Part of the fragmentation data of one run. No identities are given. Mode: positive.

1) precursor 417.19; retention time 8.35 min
```text
417.191 <100.0>
399.182 <9.8>
385.164 <12.6>
339.160 <11.8>
279.138 <13.1>
197.097 <8.0>
171.117 <9.6>
157.102 <9.8>
121.101 <8.5>
119.086 <8.6>
```

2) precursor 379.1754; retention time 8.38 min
```text
379.174 <100.0>
347.149 <26.9>
319.155 <23.3>
301.143 <30.2>
259.134 <21.6>
241.123 <24.1>
227.107 <22.1>
199.113 <23.6>
171.117 <22.4>
157.102 <20.8>
```

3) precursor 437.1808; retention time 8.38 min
```text
437.180 <100.0>
405.148 <10.4>
377.159 <9.3>
359.149 <9.7>
345.135 <9.3>
327.123 <8.9>
317.139 <9.2>
299.128 <10.0>
257.118 <9.1>
173.097 <8.6>
```

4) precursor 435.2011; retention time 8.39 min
```text
435.206 <100.0>
417.188 <14.2>
403.181 <20.5>
375.181 <15.7>
357.167 <21.6>
343.154 <15.1>
325.144 <19.7>
297.148 <15.7>
241.122 <15.7>
119.086 <15.6>
```

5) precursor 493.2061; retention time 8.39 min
```text
493.206 <100.0>
461.183 <10.5>
447.348 <10.8>
415.176 <8.6>
295.133 <7.2>
281.118 <7.1>
119.086 <6.9>
109.065 <7.8>
107.086 <7.4>
95.049 <7.2>
```

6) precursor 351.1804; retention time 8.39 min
```text
351.180 <100.0>
333.170 <96.9>
319.154 <82.6>
301.143 <71.8>
273.148 <87.6>
245.154 <73.4>
231.137 <66.6>
231.102 <70.6>
217.122 <67.5>
213.127 <74.4>
```

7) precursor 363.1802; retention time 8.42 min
```text
363.180 <100.0>
345.171 <32.4>
331.154 <30.1>
317.175 <33.9>
303.159 <30.2>
303.122 <28.3>
285.148 <44.8>
271.133 <27.6>
257.153 <29.6>
243.139 <41.2>
```

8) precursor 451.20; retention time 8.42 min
```text
451.206 <100.0>
419.170 <12.0>
373.165 <10.3>
341.139 <11.5>
313.144 <12.5>
295.169 <10.0>
295.132 <10.2>
271.132 <9.6>
253.121 <9.9>
239.107 <15.9>
```

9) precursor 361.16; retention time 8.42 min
```text
361.163 <100.0>
343.192 <17.0>
343.154 <14.2>
329.139 <15.5>
315.159 <14.5>
301.143 <19.3>
283.133 <15.3>
255.138 <16.7>
241.123 <15.1>
223.113 <14.2>
```

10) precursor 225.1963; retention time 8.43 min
```text
225.196 <100.0>
165.091 <2.2>
143.118 <7.9>
100.112 <40.8>
83.086 <5.6>
```

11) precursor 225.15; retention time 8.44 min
```text
225.150 <41.5>
165.091 <5.5>
143.118 <17.7>
100.112 <100.0>
83.086 <13.2>
```

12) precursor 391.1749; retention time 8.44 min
```text
391.174 <70.8>
373.205 <7.8>
359.148 <8.4>
331.154 <11.4>
313.180 <7.8>
313.143 <9.1>
285.148 <9.6>
253.125 <8.2>
167.034 <11.9>
149.024 <100.0>
```

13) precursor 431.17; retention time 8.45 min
```text
413.196 <95.4>
399.144 <97.6>
371.187 <97.5>
353.174 <100.0>
283.169 <72.3>
229.123 <45.1>
173.096 <82.5>
171.117 <77.2>
159.081 <72.6>
119.086 <71.8>
```

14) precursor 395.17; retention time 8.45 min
```text
395.171 <100.0>
363.143 <15.9>
345.171 <15.9>
317.175 <20.6>
317.138 <23.3>
303.122 <18.1>
257.117 <17.6>
243.102 <19.8>
229.123 <23.3>
215.107 <16.8>
```

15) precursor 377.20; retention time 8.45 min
```text
377.195 <100.0>
359.185 <66.1>
345.169 <48.8>
317.138 <48.8>
313.179 <51.2>
299.163 <61.0>
299.126 <46.2>
285.148 <52.1>
271.169 <46.4>
257.118 <44.8>
```

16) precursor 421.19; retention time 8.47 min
```text
421.189 <100.0>
389.162 <10.9>
361.164 <9.4>
343.154 <10.7>
329.138 <7.9>
311.128 <8.3>
301.144 <8.5>
283.133 <10.5>
255.138 <9.1>
145.101 <7.8>
```

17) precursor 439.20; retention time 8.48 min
```text
439.205 <100.0>
407.172 <21.6>
361.166 <19.3>
347.150 <28.9>
329.139 <21.8>
311.126 <18.1>
301.143 <21.4>
287.127 <21.8>
241.123 <18.7>
227.107 <20.2>
```

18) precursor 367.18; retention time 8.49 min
```text
367.176 <100.0>
307.156 <13.1>
289.145 <17.8>
275.129 <15.2>
261.111 <12.7>
257.117 <13.5>
247.133 <12.9>
229.122 <21.3>
215.107 <16.3>
187.112 <15.0>
```

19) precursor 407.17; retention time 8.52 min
```text
407.166 <100.0>
389.194 <8.6>
375.140 <11.0>
329.173 <13.2>
315.121 <13.6>
311.163 <9.5>
297.146 <9.7>
269.153 <9.3>
241.123 <10.6>
227.107 <9.2>
```

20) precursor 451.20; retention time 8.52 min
```text
451.204 <100.0>
447.348 <8.5>
419.168 <10.9>
359.150 <8.9>
313.142 <8.8>
271.133 <7.3>
267.138 <8.1>
253.122 <9.0>
119.086 <7.6>
107.086 <8.1>
```

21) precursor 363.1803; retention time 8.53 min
```text
363.180 <100.0>
345.170 <36.4>
331.154 <27.4>
313.143 <26.8>
303.159 <25.2>
285.148 <40.3>
257.153 <37.7>
243.138 <38.1>
243.101 <24.9>
197.133 <24.8>
```

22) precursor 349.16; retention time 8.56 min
```text
349.163 <20.4>
331.191 <6.0>
317.139 <6.1>
289.143 <6.5>
271.133 <7.9>
257.117 <5.4>
243.138 <5.7>
229.122 <5.0>
114.063 <59.0>
113.060 <100.0>
```

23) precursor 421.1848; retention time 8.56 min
```text
421.189 <100.0>
389.159 <11.5>
371.149 <9.0>
343.154 <11.7>
329.138 <11.8>
301.143 <8.2>
283.132 <13.2>
255.137 <9.7>
241.122 <8.0>
119.085 <8.2>
```

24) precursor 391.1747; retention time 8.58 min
```text
391.173 <84.1>
373.206 <10.1>
359.149 <11.5>
331.153 <8.8>
313.180 <7.9>
313.142 <9.5>
299.127 <11.5>
285.148 <8.5>
167.034 <9.0>
149.024 <100.0>
```

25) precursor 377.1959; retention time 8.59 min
```text
377.197 <100.0>
359.186 <62.9>
345.171 <39.6>
331.191 <41.6>
327.160 <41.8>
317.138 <45.3>
299.164 <59.8>
285.148 <43.9>
285.117 <38.2>
271.133 <42.2>
```

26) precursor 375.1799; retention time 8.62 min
```text
375.179 <100.0>
357.168 <16.8>
343.156 <17.1>
329.174 <12.4>
315.159 <12.5>
297.148 <19.7>
269.153 <17.0>
255.138 <11.8>
241.123 <13.6>
171.117 <11.5>
```

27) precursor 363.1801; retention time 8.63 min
```text
363.179 <100.0>
345.170 <40.7>
331.154 <36.7>
317.174 <27.8>
303.159 <34.7>
285.148 <50.5>
271.132 <32.2>
243.139 <28.0>
229.122 <28.5>
225.128 <28.7>
```

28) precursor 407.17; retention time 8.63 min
```text
407.166 <100.0>
375.140 <9.5>
329.173 <11.7>
315.121 <12.6>
311.163 <8.5>
297.146 <9.4>
287.126 <11.3>
255.137 <8.8>
255.101 <8.9>
241.121 <8.8>
```

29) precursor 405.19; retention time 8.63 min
```text
405.190 <100.0>
387.218 <11.4>
373.164 <16.0>
359.186 <14.6>
355.153 <11.9>
327.158 <18.9>
313.142 <12.9>
267.138 <17.9>
197.133 <12.7>
107.086 <11.2>
```

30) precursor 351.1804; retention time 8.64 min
```text
351.180 <71.1>
333.169 <60.9>
319.154 <53.2>
301.143 <62.7>
273.148 <100.0>
259.131 <51.7>
245.153 <64.0>
231.138 <63.6>
213.127 <54.7>
119.086 <57.3>
```

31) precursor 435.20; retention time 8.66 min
```text
435.202 <100.0>
403.178 <12.7>
385.165 <9.5>
357.168 <12.0>
343.155 <10.9>
315.158 <9.2>
297.148 <11.4>
279.137 <9.2>
269.118 <10.1>
255.138 <10.4>
```

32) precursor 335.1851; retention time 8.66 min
```text
335.185 <100.0>
317.175 <68.3>
303.158 <58.7>
275.128 <69.3>
261.112 <89.8>
257.154 <64.5>
233.118 <64.1>
229.123 <58.6>
215.107 <60.8>
187.112 <58.4>
```

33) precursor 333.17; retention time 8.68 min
```text
333.169 <100.0>
315.158 <29.7>
287.164 <24.1>
273.148 <34.0>
255.138 <28.7>
241.122 <25.2>
227.143 <27.2>
213.128 <26.2>
213.091 <25.9>
171.117 <26.0>
```

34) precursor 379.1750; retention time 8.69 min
```text
379.174 <100.0>
347.149 <22.5>
319.154 <21.0>
301.143 <24.8>
287.127 <30.8>
259.133 <28.3>
241.123 <31.6>
227.107 <26.2>
213.127 <21.4>
199.112 <27.7>
```

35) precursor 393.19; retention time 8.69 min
```text
393.191 <100.0>
375.177 <32.8>
361.167 <36.9>
333.170 <31.8>
315.159 <45.9>
301.143 <38.4>
283.133 <31.2>
273.148 <39.6>
255.139 <35.2>
241.122 <47.1>
```

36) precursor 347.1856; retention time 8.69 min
```text
347.185 <100.0>
329.174 <52.7>
315.158 <38.6>
315.122 <25.4>
301.179 <34.6>
287.164 <27.6>
287.128 <34.1>
283.169 <27.0>
269.153 <33.4>
227.107 <29.5>
```

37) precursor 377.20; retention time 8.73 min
```text
377.197 <100.0>
359.187 <47.3>
345.171 <44.9>
317.137 <43.6>
299.163 <57.8>
285.112 <43.3>
281.153 <50.3>
257.117 <43.3>
225.128 <39.9>
197.133 <39.4>
```

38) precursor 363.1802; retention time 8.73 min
```text
363.179 <100.0>
345.170 <33.2>
331.154 <36.4>
303.159 <28.3>
285.148 <28.7>
271.132 <25.0>
257.154 <22.9>
243.139 <27.3>
225.129 <20.4>
197.133 <22.0>
```

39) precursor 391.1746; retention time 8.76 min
```text
391.173 <70.5>
373.204 <8.1>
359.151 <9.1>
313.143 <9.3>
299.128 <6.4>
285.148 <7.6>
239.106 <6.6>
225.128 <6.5>
167.034 <9.8>
149.024 <100.0>
```

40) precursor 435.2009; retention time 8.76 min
```text
435.202 <100.0>
403.178 <18.2>
325.143 <14.3>
315.158 <13.7>
297.148 <14.5>
287.128 <10.2>
283.132 <14.3>
269.117 <11.7>
265.122 <10.1>
215.107 <10.1>
```

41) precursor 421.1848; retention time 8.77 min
```text
421.187 <100.0>
389.158 <13.1>
385.164 <8.4>
361.167 <9.6>
343.156 <9.7>
329.140 <10.1>
301.144 <9.2>
283.133 <11.2>
255.139 <9.4>
241.123 <8.7>
```

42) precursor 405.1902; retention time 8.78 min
```text
405.190 <100.0>
373.166 <10.8>
355.154 <11.9>
345.170 <15.3>
327.159 <12.7>
313.143 <10.8>
285.148 <14.3>
267.139 <10.5>
253.122 <10.5>
225.128 <12.6>
```

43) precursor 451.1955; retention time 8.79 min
```text
451.201 <100.0>
447.348 <8.1>
419.169 <10.7>
415.174 <8.5>
313.143 <9.0>
309.147 <6.9>
299.127 <9.0>
281.116 <7.5>
119.086 <6.7>
107.086 <6.8>
```

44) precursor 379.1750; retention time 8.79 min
```text
379.176 <100.0>
347.149 <22.4>
319.154 <19.2>
287.127 <23.9>
259.133 <25.0>
241.122 <22.9>
227.107 <22.9>
199.112 <25.0>
171.117 <19.3>
157.101 <19.6>
```

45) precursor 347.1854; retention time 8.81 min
```text
347.186 <100.0>
329.175 <79.3>
315.155 <27.1>
315.126 <28.4>
301.180 <59.6>
287.164 <33.4>
287.128 <27.3>
283.169 <43.5>
269.154 <29.8>
227.107 <28.0>
```

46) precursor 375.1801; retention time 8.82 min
```text
375.179 <100.0>
357.169 <15.0>
343.155 <16.3>
329.175 <15.8>
315.159 <23.2>
297.148 <22.6>
283.133 <12.7>
269.153 <13.3>
255.138 <12.7>
223.112 <12.1>
```

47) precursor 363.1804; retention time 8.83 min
```text
363.179 <100.0>
345.170 <24.0>
331.154 <36.8>
317.175 <20.3>
303.159 <24.1>
285.148 <31.2>
271.133 <31.9>
257.154 <29.2>
243.137 <25.4>
225.128 <27.3>
```

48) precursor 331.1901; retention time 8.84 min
```text
331.190 <100.0>
313.179 <63.4>
285.185 <43.0>
271.167 <37.1>
271.133 <37.2>
229.122 <30.1>
211.113 <23.9>
183.118 <24.4>
157.102 <23.8>
107.086 <23.7>
```

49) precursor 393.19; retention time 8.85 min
```text
393.191 <100.0>
361.165 <29.1>
333.170 <25.5>
315.159 <41.0>
301.143 <37.9>
283.133 <26.7>
273.149 <25.4>
255.138 <34.4>
241.122 <26.4>
213.128 <25.7>
```

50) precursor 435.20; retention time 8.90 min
```text
435.200 <100.0>
417.192 <9.4>
403.180 <11.8>
375.143 <8.7>
357.170 <10.7>
343.155 <9.4>
325.143 <7.9>
297.148 <8.7>
283.133 <8.3>
157.101 <7.5>
```

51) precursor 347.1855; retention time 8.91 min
```text
347.186 <100.0>
329.175 <51.6>
315.160 <34.6>
301.180 <45.7>
287.164 <33.2>
287.127 <30.6>
269.153 <35.9>
227.107 <35.8>
199.112 <30.6>
159.081 <31.3>
```

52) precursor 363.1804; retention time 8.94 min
```text
363.180 <100.0>
331.154 <41.0>
317.175 <34.8>
303.159 <34.0>
285.148 <36.7>
271.133 <31.6>
257.154 <29.3>
243.138 <36.2>
229.123 <34.2>
225.128 <31.1>
```

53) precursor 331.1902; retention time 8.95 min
```text
331.190 <100.0>
313.180 <50.5>
285.184 <26.6>
271.168 <16.8>
271.133 <25.0>
229.123 <17.6>
211.112 <27.5>
185.096 <17.6>
183.117 <22.8>
109.101 <18.7>
```

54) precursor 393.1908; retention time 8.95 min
```text
393.191 <100.0>
361.166 <37.8>
333.170 <34.6>
315.158 <42.0>
301.143 <43.0>
273.149 <28.3>
269.154 <28.7>
255.139 <40.2>
241.124 <31.4>
213.127 <29.7>
```

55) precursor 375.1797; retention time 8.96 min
```text
375.180 <100.0>
357.169 <21.4>
343.154 <19.8>
315.159 <18.2>
297.149 <19.7>
283.132 <12.8>
255.137 <16.5>
241.122 <12.7>
237.128 <13.0>
209.133 <15.2>
```

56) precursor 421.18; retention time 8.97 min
```text
421.186 <100.0>
389.158 <12.0>
385.164 <8.0>
343.156 <9.8>
329.140 <9.7>
311.129 <9.2>
283.134 <8.9>
241.123 <11.7>
227.108 <9.3>
213.128 <7.6>
```

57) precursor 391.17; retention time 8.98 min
```text
391.174 <66.3>
359.148 <6.7>
331.154 <6.6>
313.143 <8.2>
299.128 <8.9>
271.135 <8.3>
267.138 <5.9>
253.123 <6.1>
167.034 <10.1>
149.024 <100.0>
```

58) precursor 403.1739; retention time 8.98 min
```text
403.173 <100.0>
385.201 <6.8>
371.148 <8.7>
367.190 <5.2>
343.192 <5.4>
343.154 <6.7>
311.127 <5.5>
265.122 <5.3>
209.133 <4.9>
197.133 <5.0>
```

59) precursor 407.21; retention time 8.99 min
```text
357.168 <68.8>
329.173 <73.0>
315.158 <71.4>
315.120 <85.7>
297.146 <89.6>
287.161 <68.6>
269.151 <72.5>
255.137 <70.7>
255.100 <69.8>
241.123 <100.0>
```

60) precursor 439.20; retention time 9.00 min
```text
407.169 <94.7>
403.172 <100.0>
347.149 <82.0>
329.176 <73.0>
311.128 <84.2>
301.143 <87.2>
287.128 <86.3>
283.132 <86.4>
203.107 <83.7>
196.170 <73.9>
```

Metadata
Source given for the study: environmental samples
Mass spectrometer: Q Exactive
Study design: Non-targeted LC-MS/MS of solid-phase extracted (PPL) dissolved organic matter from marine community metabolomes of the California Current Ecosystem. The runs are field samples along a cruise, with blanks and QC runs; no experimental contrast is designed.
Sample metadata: extract: PPL solid-phase extraction, methanol elution; material: seawater dissolved organic matter; method: C18 reverse phase, positive ESI, Q Exactive
Data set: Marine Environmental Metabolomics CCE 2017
